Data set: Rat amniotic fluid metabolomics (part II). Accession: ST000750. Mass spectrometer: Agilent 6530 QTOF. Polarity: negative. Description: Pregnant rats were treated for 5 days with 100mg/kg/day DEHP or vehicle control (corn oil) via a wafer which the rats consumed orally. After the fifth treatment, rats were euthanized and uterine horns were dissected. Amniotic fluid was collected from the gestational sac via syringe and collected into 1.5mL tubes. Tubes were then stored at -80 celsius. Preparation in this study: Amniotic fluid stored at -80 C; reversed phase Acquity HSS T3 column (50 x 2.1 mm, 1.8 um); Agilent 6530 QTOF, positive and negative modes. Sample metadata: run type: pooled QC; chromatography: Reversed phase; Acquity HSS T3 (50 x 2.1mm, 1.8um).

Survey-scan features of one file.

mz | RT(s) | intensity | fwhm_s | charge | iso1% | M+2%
502.293 | 1338 | 7.0e3 | 4 | 1 | 25 | -
614.346 | 1340 | 1.5e4 | 3 | 1 | 38 | -
526.294 | 1340 | 2.5e4 | 3 | 1 | 31 | -
590.347 | 1342 | 3.4e4 | 3 | 1 | 33 | 8
397.275 | 1342 | 6.8e3 | 3 | 1 | 32 | -
528.310 | 1342 | 6.0e3 | 3 | 1 | 33 | 28
566.348 | 1343 | 2.9e5 | 3 | 1 | 29 | 6
556.318 | 1343 | 3.3e4 | 3 | 1 | 33 | 38
634.335 | 1343 | 1.9e4 | 4 | 1 | 32 | 9
415.249 | 1343 | 1.4e4 | 4 | 1 | 27 | -
652.293 | 1343 | 6.9e3 | 4 | 1 | 41 | 14
638.277 | 1343 | 6.6e3 | 4 | 1 | 36 | -
696.304 | 1343 | 6.1e3 | 4 | 1 | 40 | 13
478.294 | 1343 | 5.0e4 | 3 | 1 | 26 | 5
271.228 | 1345 | 7.0e4 | 3 | 1 | 18 | -
339.215 | 1345 | 6.0e3 | 4 | 1 | 20 | -
227.202 | 1346 | 9.9e4 | 3 | 1 | 16 | 2
295.189 | 1346 | 1.6e4 | 3 | 1 | 17 | -
327.127 | 1346 | 1.3e4 | 3 | 1 | 34 | -
273.210 | 1346 | 1.0e4 | 2 | 1 | 15 | -
357.158 | 1346 | 9.3e3 | 3 | 1 | 19 | -
356.130 | 1346 | 6.0e3 | 4 | - | - | -
573.492 | 1346 | 5.9e3 | 4 | 1 | 42 | 17
375.133 | 1347 | 5.5e3 | 4 | 1 | 21 | 40
436.284 | 1347 | 1.5e4 | 3 | 1 | 29 | -
616.363 | 1347 | 1.3e4 | 3 | 1 | 40 | -
528.310 | 1348 | 2.0e4 | 3 | 1 | 31 | 9
413.246 | 1348 | 6.1e3 | 4 | 1 | 23 | -
554.347 | 1348 | 5.3e3 | 3 | 1 | 34 | -
301.217 | 1349 | 2.3e4 | 3 | 1 | 23 | -
887.556 | 1349 | 6.1e3 | 43 | - | - | -
327.254 | 1350 | 1.4e4 | 5 | 1 | 28 | -
526.351 | 1350 | 1.0e4 | 3 | 1 | 32 | -
277.217 | 1351 | 1.3e4 | 4 | 1 | 22 | 5
885.550 | 1352 | 3.4e4 | 43 | 1 | 53 | -
429.265 | 1353 | 1.3e4 | 5 | 1 | 30 | 7
462.299 | 1353 | 8.8e3 | 3 | 1 | 27 | -
253.217 | 1354 | 4.0e4 | 4 | 1 | 17 | -
568.362 | 1354 | 2.4e4 | 3 | 1 | 31 | 8
480.309 | 1354 | 7.7e3 | 3 | - | - | -
726.455 | 1354 | 6.6e3 | 4 | 1 | 38 | 14
552.367 | 1356 | 7.8e3 | 3 | 1 | 30 | -
365.246 | 1356 | 6.8e3 | 3 | 1 | 19 | -
642.377 | 1356 | 5.8e3 | 4 | 1 | 37 | -
367.244 | 1357 | 2.0e4 | 21 | - | - | -
368.247 | 1358 | 5.2e3 | 21 | - | - | -
568.363 | 1359 | 1.7e5 | 3 | 1 | 29 | 6
480.310 | 1359 | 4.8e4 | 3 | 1 | 26 | 5
241.217 | 1359 | 2.1e4 | 6 | 1 | 17 | -
636.349 | 1359 | 1.3e4 | 3 | 1 | 37 | 9
558.333 | 1359 | 2.1e4 | 3 | 1 | 30 | 37
850.597 | 1360 | 2.0e4 | 3 | 1 | 52 | 17
475.164 | 1360 | 7.9e3 | 3 | - | - | -
673.523 | 1360 | 7.6e3 | 3 | 1 | 57 | 19
500.187 | 1360 | 6.4e3 | 3 | - | - | -
782.422 | 1360 | 5.9e3 | 2 | 1 | 71 | 38
456.161 | 1360 | 5.7e3 | 3 | - | - | -
465.136 | 1360 | 5.2e3 | 3 | - | - | -
327.233 | 1360 | 9.5e5 | 3 | 1 | 23 | 3
363.209 | 1360 | 4.9e4 | 3 | 1 | 23 | 33
395.221 | 1360 | 4.2e4 | 3 | 1 | 23 | 5
677.455 | 1360 | 1.9e4 | 2 | 1 | 49 | 12
385.192 | 1360 | 1.6e4 | 3 | 1 | 26 | 33
659.507 | 1360 | 1.5e4 | 3 | 1 | 51 | 30
457.184 | 1360 | 9.7e3 | 3 | - | - | -
283.246 | 1360 | 7.6e3 | 2 | - | - | -
463.207 | 1360 | 5.9e3 | 4 | - | - | -
739.417 | 1360 | 5.4e3 | 2 | 1 | 43 | -
525.177 | 1360 | 5.3e3 | 3 | 1 | 27 | -
446.134 | 1360 | 5.1e3 | 3 | - | - | -
427.159 | 1361 | 1.8e4 | 3 | 1 | 40 | 14
653.455 | 1361 | 1.0e4 | 3 | 1 | 47 | -
303.234 | 1361 | 3.9e5 | 3 | 1 | 21 | 2
339.209 | 1361 | 1.5e4 | 3 | 1 | 21 | 33
403.158 | 1361 | 1.1e4 | 3 | 1 | 37 | 14
371.222 | 1362 | 2.1e4 | 3 | 1 | 28 | -
311.169 | 1362 | 2.0e4 | 59 | - | - | -
635.507 | 1362 | 8.5e3 | 3 | 1 | 46 | 35
649.522 | 1362 | 6.3e3 | 3 | 1 | 58 | 15
361.192 | 1362 | 6.2e3 | 3 | - | - | -
629.454 | 1362 | 5.2e3 | 3 | 1 | 47 | 30
279.233 | 1362 | 1.3e5 | 3 | 1 | 20 | 3
347.221 | 1362 | 1.0e4 | 3 | 1 | 23 | -
379.158 | 1362 | 6.2e3 | 3 | 1 | 38 | -
409.189 | 1362 | 5.4e3 | 3 | 1 | 22 | -
625.522 | 1363 | 8.4e3 | 3 | 1 | 45 | 14
611.506 | 1363 | 6.2e3 | 3 | 1 | 48 | 32
367.254 | 1363 | 4.1e4 | 3 | - | - | -
267.232 | 1365 | 6.3e3 | 3 | 1 | 18 | -
377.273 | 1366 | 7.5e4 | 8 | 1 | 26 | 17
367.244 | 1366 | 2.5e4 | 5 | - | - | -
369.241 | 1366 | 1.4e4 | 22 | 1 | 23 | -
329.249 | 1367 | 3.4e4 | 3 | 1 | 24 | -
464.314 | 1367 | 7.2e3 | 3 | - | - | -
299.259 | 1368 | 5.6e3 | 3 | - | - | -
587.506 | 1369 | 1.1e4 | 3 | 1 | 38 | 29
385.190 | 1369 | 1.4e4 | 6 | 1 | 23 | -
384.161 | 1369 | 6.1e3 | 6 | - | - | -
255.233 | 1370 | 2.8e5 | 4 | 1 | 17 | 2
355.158 | 1370 | 3.8e4 | 3 | 1 | 37 | 11
